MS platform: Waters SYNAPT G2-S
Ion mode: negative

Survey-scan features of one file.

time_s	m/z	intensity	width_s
639	432.844	2.9e2	56
639	238.814	2.8e2	36
639	526.768	2.5e2	33
639	840.754	1.8e2	36
639	256.902	1.8e2	40
642	594.839	7.1e2	80
642	668.767	2.7e2	61
642	596.834	2.7e2	23
642	296.870	2.2e2	76
642	502.841	2.2e2	92
642	207.898	1.5e2	24
642	185.006	1.1e2	23
647	337.204	1.1e3	36
647	364.859	3.0e2	33
647	684.746	1.8e2	33
647	353.199	1.6e2	52
655	644.757	2.2e2	28
655	264.857	1.7e2	28
658	830.744	4.2e2	108
658	181.975	3.0e2	56
658	485.874	2.6e2	56
658	453.925	2.6e2	52
658	258.914	2.4e2	48
658	167.033	1.9e2	36
658	664.829	1.9e2	31
662	333.134	8.9e2	24
662	365.137	3.8e2	40
662	444.889	2.2e2	76
662	544.830	2.0e2	48
662	132.900	1.4e2	23
667	570.828	2.5e2	80
667	662.737	1.5e2	15
667	396.889	1.4e2	44
670	490.811	3.0e2	35
670	239.068	2.9e2	120
670	816.774	2.1e2	36
675	299.148	4.2e2	36
675	710.746	3.2e2	40
675	537.884	2.7e2	143
675	172.941	1.3e2	48
678	584.802	5.2e2	72
678	333.922	2.5e2	36
678	118.927	2.2e2	69
683	704.799	8.6e2	69
683	172.957	2.0e2	76
683	658.734	1.6e2	48
683	724.870	1.4e2	33
686	307.191	2.7e2	56
686	773.789	2.4e2	20
686	774.787	2.0e2	40
686	605.871	1.7e2	44
686	836.691	1.6e2	64
686	360.974	1.6e2	51
690	710.740	4.9e2	31
690	187.097	4.4e2	20
690	177.902	1.9e2	44
690	265.904	1.4e2	31
694	141.924	4.1e2	115
694	628.785	3.2e2	51
694	570.823	3.1e2	28
694	820.697	2.4e2	49
694	322.211	1.9e2	23
694	100.926	1.8e2	28
698	220.954	4.3e2	31
698	334.920	4.0e2	76
698	165.041	3.0e2	151
703	250.964	3.6e2	72
703	333.928	2.9e2	76
703	356.157	2.6e2	28
703	578.864	2.0e2	36
703	179.057	1.9e2	51
703	146.923	1.9e2	44
703	263.961	1.3e2	31
706	690.827	2.4e2	77
706	832.793	2.0e2	67
706	569.832	1.8e2	52
706	206.989	1.5e2	28
711	149.994	2.4e2	44
711	142.929	1.5e2	48
714	280.901	3.5e2	33
714	151.013	1.7e2	40
718	298.155	9.6e2	28
718	662.831	3.1e2	28
718	402.906	2.9e2	87
718	274.886	2.4e2	28
718	798.801	1.8e2	67
718	197.992	1.6e2	63
722	365.139	4.0e2	20
722	612.812	3.1e2	69
722	233.972	2.9e2	79
722	763.763	1.7e2	44
722	410.861	1.4e2	15
722	726.726	1.3e2	44
726	194.906	3.8e2	87
726	790.757	3.5e2	76
726	848.716	3.1e2	28
726	299.149	1.7e2	20
726	236.962	1.5e2	31
726	432.844	1.5e2	31
726	136.862	1.1e2	20
